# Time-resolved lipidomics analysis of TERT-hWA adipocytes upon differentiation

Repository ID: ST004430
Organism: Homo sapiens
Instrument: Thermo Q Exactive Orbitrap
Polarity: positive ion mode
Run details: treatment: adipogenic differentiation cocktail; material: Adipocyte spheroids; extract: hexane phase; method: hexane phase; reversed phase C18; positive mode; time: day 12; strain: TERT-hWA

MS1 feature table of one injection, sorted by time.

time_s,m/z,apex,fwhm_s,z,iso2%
1128,309.2036,1.1e5,33,-,-
1128,315.1781,9.0e4,355,-,-
1128,406.2801,7.5e4,57,-,-
1128,284.9933,6.1e4,46,-,-
1128,567.3213,5.6e4,22,-,-
1131,410.8563,2.1e5,41,-,-
1131,331.2021,1.5e5,54,-,-
1131,946.7844,1.4e5,35,1,-
1131,412.8533,1.4e5,41,-,-
1131,441.2980,1.3e5,33,-,-
1131,546.8317,1.3e5,35,-,-
1131,393.2979,1.3e5,19,-,-
1131,296.2071,8.6e4,465,-,-
1131,270.2791,8.2e4,51,-,-
1131,433.3317,7.9e4,438,-,-
1131,301.9004,7.8e4,24,-,-
1131,587.5494,7.8e4,24,-,-
1131,684.8036,7.7e4,24,-,-
1131,261.1104,7.0e4,32,-,-
1131,450.3580,6.6e4,27,-,-
1134,284.9613,3.5e5,261,-,-
1134,943.7151,3.4e5,14,1,-
1134,863.7106,3.2e5,19,1,-
1134,383.2041,2.8e5,43,-,-
1134,358.2011,2.7e5,41,1,-
1134,1077.6955,2.7e5,14,1,-
1134,576.5354,2.4e5,41,1,-
1134,1100.7708,2.3e5,11,1,-
1134,569.4337,2.1e5,22,1,-
1134,478.3895,2.0e5,54,1,-
1134,422.8818,1.9e5,46,-,-
1134,429.2403,1.8e5,33,1,-
1134,478.8440,1.6e5,41,-,-
1134,273.1847,1.6e5,500,-,-
1134,515.8921,1.5e5,49,-,-
1134,1093.6701,1.4e5,11,-,-
1134,255.0587,1.4e5,33,-,-
1134,801.6387,1.4e5,11,1,-
1134,558.8570,1.1e5,49,-,-
1134,548.8287,1.1e5,33,-,-
1134,553.4597,1.1e5,16,-,-
1134,505.8634,9.9e4,35,-,-
1134,317.1149,9.5e4,30,-,-
1134,351.0994,9.1e4,24,-,-
1134,685.4356,8.9e4,27,-,-
1134,951.7415,8.1e4,11,-,-
1134,274.8814,7.9e4,35,-,-
1134,641.8375,7.0e4,33,-,-
1134,425.2150,6.6e4,35,-,-
1134,422.3265,6.6e4,27,-,-
1134,281.1650,6.5e4,35,-,-
1134,335.2209,6.4e4,49,-,-
1134,305.2521,6.4e4,65,-,-
1134,264.9284,5.9e4,41,-,-
1137,731.5984,2.8e5,13,1,-
1137,284.9101,2.4e5,46,3,-
1137,464.3738,1.8e5,54,-,-
1137,951.8193,1.4e5,16,-,-
1137,437.8753,1.3e5,43,-,-
1137,416.3737,1.1e5,51,-,-
1137,344.8657,9.7e4,41,-,-
1137,374.0629,9.5e4,46,-,-
1137,378.9002,7.9e4,38,-,-
1137,332.2794,7.8e4,51,-,-
1137,286.9072,7.5e4,35,-,-
1137,651.8664,6.7e4,38,-,-
1137,441.7880,6.2e4,41,-,-
1137,252.9973,6.1e4,46,-,-
1139,492.4050,3.2e5,51,1,-
1139,702.8641,1.8e5,568,-,-
1139,583.8793,1.4e5,62,-,-
1139,265.2164,9.8e4,424,-,-
1139,443.3348,9.7e4,376,-,-
1139,428.1989,8.6e4,48,-,-
1139,380.2795,8.1e4,60,-,-
1139,284.2666,7.1e4,357,-,-
1139,381.3406,5.6e4,67,-,-
1142,1128.8034,2.1e5,13,1,-
1142,754.6926,2.1e5,16,1,-
1142,259.1518,1.8e5,320,-,-
1142,313.3661,1.7e5,1284,-,-
1142,750.5604,1.3e5,54,-,-
1142,770.8517,1.3e5,527,-,-
1142,912.7983,1.0e5,13,-,-
1142,261.2424,7.7e4,46,-,-
1142,340.9287,7.4e4,51,-,-
1142,252.1806,6.8e4,43,-,-
1142,269.1745,6.4e4,43,-,-
1142,709.8245,5.6e4,38,-,-
1145,892.6868,3.7e5,35,-,-
1145,910.7859,1.8e5,16,1,-
1145,980.8587,1.5e5,11,1,-
1145,851.7946,1.4e5,11,-,-
1145,916.7934,8.3e4,11,-,-
1145,409.3719,7.8e4,51,-,-
1145,469.3934,7.3e4,435,-,-
1145,497.4247,7.3e4,32,-,-
1145,594.6009,6.6e4,13,-,-
1147,987.6803,3.9e5,13,1,-
1147,1055.6710,3.6e5,11,1,-
1147,950.7988,3.3e5,11,-,-
1147,962.8377,3.2e5,13,1,-
1147,936.6902,2.1e5,11,1,-
1147,954.8423,1.5e5,13,-,-
1147,955.8489,1.5e5,11,-,-
1147,1123.6529,1.5e5,11,-,-
1147,256.2637,1.1e5,443,-,-
1147,583.3774,1.1e5,140,-,-
1147,817.7082,8.8e4,11,-,-
1147,974.8131,8.4e4,54,-,-
1147,274.2011,6.3e4,19,-,-
1150,911.6730,2.2e5,11,-,-
1150,977.6550,1.8e5,11,-,-
1150,1045.6430,1.6e5,11,1,-
1150,279.1797,1.2e5,373,-,-
1150,526.8629,9.5e4,24,-,-
1150,422.2899,6.5e4,16,-,-
1155,304.2995,6.5e4,24,-,-
1158,453.3258,2.0e5,787,-,-
1158,554.1777,1.5e5,22,-,-
1158,457.2776,1.5e5,272,-,-
1158,399.2502,1.5e5,46,-,-
1158,281.2477,1.3e5,812,-,-
1158,319.2841,1.3e5,32,-,-
1158,584.4738,1.3e5,406,-,-
1158,355.2888,1.1e5,40,-,-
1161,910.6690,3.4e5,35,-,-
1161,936.8178,3.2e5,21,-,-
1161,291.2532,2.1e5,928,-,-
1161,890.7769,1.9e5,22,-,-
1161,344.2280,1.3e5,1099,-,-
1161,571.4615,1.0e5,495,-,-
1163,820.9858,3.5e5,22,-,-
1163,577.5193,2.7e5,13,-,-
1163,1019.6221,1.6e5,21,-,-
1163,1097.6479,1.5e5,24,-,-
1166,700.6297,1.9e5,19,-,-
1166,328.3575,1.5e5,404,-,-
1169,777.6987,3.3e5,14,-,-
1169,857.6374,2.6e5,14,-,-
1169,573.4878,1.8e5,11,-,-
1169,1003.6441,1.7e5,14,-,-
1169,379.2515,7.5e4,19,-,-
1171,424.3638,3.5e5,1147,-,-
1171,935.6492,2.0e5,14,-,-
1171,327.3818,1.1e5,1339,-,-
1171,333.3000,9.8e4,987,-,-
1171,263.0815,8.9e4,32,-,-
1171,306.2425,8.7e4,51,-,-
1171,269.1745,7.4e4,48,-,-
1174,582.5106,3.1e5,35,-,-
1174,894.7528,1.8e5,32,-,-
1174,833.7364,1.7e5,19,-,-
1174,310.2225,1.5e5,72,-,-
1174,551.5026,1.2e5,13,-,-
1177,852.7981,2.0e5,19,-,-
1177,911.7851,1.5e5,16,-,-
1177,838.7770,1.4e5,32,-,-
1177,818.6618,8.5e4,13,-,-
1177,583.3784,7.7e4,43,-,-
1180,789.6373,2.2e5,13,1,-
1180,767.6957,1.9e5,48,-,-
1180,910.7861,1.6e5,16,-,-
1180,495.4400,1.4e5,11,-,-
1180,956.8657,1.2e5,35,1,-
1180,368.4256,7.1e4,16,-,-
1182,583.8786,1.4e5,43,-,-
1182,298.3468,9.9e4,46,-,-
1182,283.1902,6.5e4,35,-,-
1182,381.3402,6.2e4,22,-,-
1185,943.7161,2.7e5,13,1,-
1185,881.6980,1.8e5,27,1,-
1185,328.0812,1.2e5,43,-,-
1185,807.7290,1.0e5,30,-,-
1185,256.2635,9.8e4,48,-,-
1185,411.1723,8.7e4,43,-,-
1185,431.9175,7.5e4,43,-,-
1185,285.2424,7.1e4,24,-,-
1185,260.1938,6.2e4,32,-,-
1185,479.3932,6.1e4,32,-,-
1185,332.2058,6.0e4,30,-,-
1187,702.8649,2.0e5,46,-,-
1187,778.7306,1.2e5,19,1,-
1187,251.0001,1.1e5,48,-,-
1187,556.4944,1.0e5,40,-,-
1187,363.2524,9.8e4,48,-,-
1187,428.1986,9.6e4,43,-,-
1187,252.9971,7.9e4,30,-,-
1187,719.8547,7.5e4,30,-,-
1187,262.1650,6.3e4,27,-,-
1187,684.8051,6.1e4,16,-,-
1187,281.1653,6.0e4,54,-,-
1187,499.9047,5.0e4,24,-,-
1190,823.6810,3.1e5,30,1,-
1190,624.8483,2.4e5,43,-,-
1190,422.8820,1.8e5,38,-,-
1190,770.8503,1.4e5,38,-,-
1190,907.6993,1.2e5,16,-,-
1190,787.6783,1.0e5,30,-,-
1190,257.1361,9.3e4,38,-,-
1190,358.2503,9.1e4,29,-,-
1190,838.8391,8.8e4,32,-,-
1190,301.9004,7.5e4,27,-,-
1190,281.1737,7.3e4,43,-,-
1190,414.1831,6.4e4,30,-,-
1190,425.2149,6.1e4,19,-,-
1190,400.2970,6.0e4,30,-,-
1193,891.7408,1.7e5,24,1,-
1193,917.6984,1.7e5,14,-,-
1193,342.8687,1.4e5,35,-,-
1193,351.2430,1.2e5,40,-,-
1193,828.8074,8.8e4,24,-,-
1193,708.5105,8.5e4,32,-,-
1193,380.2796,8.0e4,38,-,-
1193,646.4596,7.4e4,30,-,-
1193,315.1781,7.3e4,43,-,-
1193,406.2797,7.2e4,27,-,-
1193,366.2640,6.9e4,32,-,-
1193,274.8813,6.3e4,24,-,-
1196,488.8727,3.9e5,40,-,-
1196,797.6648,3.9e5,32,1,-
1196,566.8890,3.9e5,43,-,-
1196,324.2168,3.1e5,35,1,-
1196,284.9101,2.2e5,40,-,-
1196,955.7731,2.1e5,19,1,-
1196,358.2012,1.9e5,38,-,-
1196,576.5351,1.7e5,29,1,-
1196,379.9165,1.7e5,40,-,-
1196,490.8694,1.3e5,35,-,-
1196,437.8756,1.2e5,35,-,-
1196,569.4332,1.2e5,14,-,-
1196,546.8310,1.1e5,27,-,-
1196,558.8577,1.0e5,32,-,-
1196,255.0586,9.9e4,24,-,-
1196,309.2039,9.7e4,43,-,-
1196,505.8631,9.4e4,19,-,-
1196,480.8411,9.1e4,27,-,-
1196,441.2977,9.1e4,24,-,-
1196,573.8506,8.2e4,19,-,-
1196,286.9072,8.0e4,29,-,-
1196,416.3735,8.0e4,35,-,-
1196,813.6403,7.9e4,13,-,-
1196,332.2793,7.8e4,40,-,-
1196,475.4147,7.8e4,40,-,-
1196,732.6014,7.4e4,13,-,-
1196,378.9004,7.3e4,21,-,-
1196,651.8680,6.9e4,19,-,-
1196,351.0993,6.7e4,11,-,-
1196,497.4242,6.3e4,38,-,-
1196,559.5177,6.2e4,19,-,-
1198,556.8603,3.3e5,38,-,-
1198,829.6681,3.1e5,13,1,-
1198,335.1252,2.8e5,29,-,-
1198,354.8944,1.9e5,38,-,-
1198,447.9041,1.9e5,32,-,-
1198,410.8565,1.8e5,35,-,-
1198,760.8220,1.7e5,32,-,-
1198,478.8439,1.5e5,32,-,-
1198,464.3735,1.5e5,43,-,-
1198,429.2403,1.4e5,24,-,-
1198,311.9291,1.3e5,35,-,-
1198,515.8919,1.2e5,29,-,-
1198,412.8534,1.1e5,32,-,-
1198,344.8658,1.1e5,27,-,-
1198,369.8876,9.3e4,35,-,-
1198,548.8285,7.8e4,24,-,-
1198,750.7940,7.1e4,22,-,-
1198,317.1147,6.5e4,16,-,-
1201,945.7316,3.7e5,19,1,-
1201,492.4051,3.5e5,43,1,-
1201,692.8352,1.8e5,43,-,-
1201,414.3132,1.4e5,43,-,-
1201,433.3318,1.0e5,48,-,-
1201,614.8191,1.0e5,35,-,-
1201,314.1960,9.9e4,48,-,-
1201,374.0632,9.7e4,38,-,-
1201,1128.7994,9.4e4,16,1,-
1201,658.5091,9.2e4,43,-,-
1201,372.0661,8.3e4,21,-,-
1201,386.1514,8.2e4,51,-,-
1201,626.8440,7.5e4,32,-,-
1201,271.2267,6.6e4,38,-,-
1201,261.1102,6.2e4,32,-,-
1204,912.8017,3.0e5,40,1,-
1204,954.8428,1.1e5,27,-,-
1204,363.1719,1.0e5,559,-,-
1204,370.1287,1.0e5,40,-,-
1204,260.1858,1.0e5,449,-,-
1204,286.2376,9.0e4,56,-,-
1204,560.4230,8.8e4,46,-,-
1204,305.2522,7.0e4,46,-,-
1206,765.5763,1.3e5,43,-,-
1206,750.5590,8.5e4,35,-,-
1206,261.1310,8.0e4,51,-,-
1206,344.1044,7.6e4,43,-,-
1206,340.9289,7.5e4,40,-,-
1206,359.2405,7.5e4,32,-,-
1206,377.3259,7.2e4,46,-,-
1206,274.1710,6.3e4,24,-,-
1206,368.4248,6.1e4,21,-,-
1206,256.8506,6.0e4,19,-,-
1209,875.6743,2.5e5,11,-,-
1209,937.7006,2.4e5,13,-,-
1209,1015.7135,2.3e5,13,1,-
1209,990.8722,1.8e5,13,-,-
1209,1083.7017,1.5e5,13,-,-
1209,964.7213,1.3e5,13,-,-
1209,915.8188,1.3e5,32,-,-
1209,976.8291,1.1e5,19,-,-
1209,265.1798,8.2e4,43,-,-
1209,687.2009,7.8e4,27,-,-
1209,626.2357,7.1e4,32,-,-
1209,318.1910,6.7e4,48,-,-
1212,603.5350,2.6e5,13,-,-
1212,875.9032,2.0e5,13,-,-
1212,356.2792,8.5e4,46,-,-
1214,938.7047,3.2e5,24,1,-
1217,1047.6579,1.9e5,16,1,-
1217,979.6687,1.8e5,19,-,-
1217,699.2575,1.6e5,56,1,-
1217,300.2022,1.4e5,790,-,-
1217,422.2901,8.0e4,101,-,-
1217,594.6019,7.7e4,29,-,-
1220,964.8555,4.0e5,19,1,-
1220,849.9310,3.4e5,13,-,-
1220,850.8858,3.2e5,16,-,-
1220,1125.6748,2.9e5,16,-,-
1220,439.3829,1.6e5,1107,-,-
1220,847.9729,1.3e5,13,-,-
1220,644.4950,1.2e5,21,-,-
1220,313.2356,8.3e4,64,-,-
1222,336.3107,1.9e5,148,-,-
1222,269.2109,1.9e5,86,-,-
1222,919.8114,1.5e5,16,-,-
1222,352.3060,1.2e5,471,-,-
1222,351.3300,1.1e5,231,-,-
1222,853.8112,1.0e5,16,-,-
1225,570.5479,2.9e5,13,1,-
1225,300.2900,2.0e5,1180,-,-
1225,385.7751,1.2e5,40,-,-
1225,311.2574,1.2e5,144,-,-
1225,283.1903,1.0e5,277,-,-
1225,284.2220,7.9e4,69,-,-
1225,285.2981,7.3e4,45,-,-
1225,384.3474,6.3e4,24,-,-
1228,849.0647,2.1e5,21,-,-
1228,980.6733,1.5e5,16,-,-
1228,256.1758,8.8e4,793,-,-
1230,823.0382,3.1e5,16,-,-
1230,875.7004,1.4e5,21,-,-
1233,963.6821,3.8e5,19,1,-
1233,1031.6737,2.9e5,19,1,-
1233,377.3262,9.4e4,50,-,-
1233,843.8136,9.3e4,13,-,-
1236,730.5841,4.1e5,19,1,-
1236,823.4924,3.2e5,13,-,-
1236,938.8369,2.3e5,19,1,-
1236,1099.6612,1.8e5,16,1,-
1236,313.2739,1.7e5,804,-,-
1236,713.5589,1.6e5,11,-,-
1236,611.5446,1.1e5,16,-,-
1236,273.1389,9.6e4,718,-,-
1236,441.7879,9.3e4,40,-,-
1238,614.4845,2.1e5,1180,-,-
1238,681.4844,1.9e5,462,-,-
1238,610.5410,1.7e5,42,-,-
1238,1021.6406,1.4e5,21,-,-
1238,953.6554,1.3e5,16,-,-
1238,760.2214,1.1e5,312,-,-
1238,1167.6464,1.0e5,11,-,-
1238,379.2518,9.6e4,40,-,-
1238,326.2540,9.4e4,414,-,-
1238,285.2423,7.6e4,72,-,-
1241,361.2224,3.4e5,879,1,-
1241,584.5250,2.9e5,64,-,-
1241,308.2798,2.7e5,1147,-,-
1241,314.2690,2.2e5,430,-,-
1241,286.2379,1.1e5,296,-,-
1241,961.8037,9.3e4,18,-,-
1241,295.2114,7.6e4,32,-,-
1241,283.2264,6.8e4,61,-,-
1243,866.8136,2.8e5,26,1,-
1243,839.7817,2.5e5,37,-,-
1243,797.6645,1.9e5,16,1,-
1246,893.7578,3.2e5,34,1,-
1249,585.5283,1.2e5,53,-,-
1249,839.7103,9.4e4,16,-,-
1249,651.8670,8.0e4,27,-,-
1249,646.4589,7.6e4,32,-,-
1249,251.1641,6.6e4,29,-,-
1251,811.7164,1.2e5,11,-,-
1251,978.8457,1.1e5,29,1,-
1251,626.8452,1.0e5,296,-,-
1251,947.8815,8.8e4,11,-,-
1254,883.7147,3.5e5,16,1,-
1254,947.7468,1.7e5,16,1,-
1254,641.8378,7.2e4,32,-,-
1254,638.6560,5.9e4,19,-,-
1254,420.9683,5.7e4,24,-,-
1257,815.7103,2.5e5,32,1,-
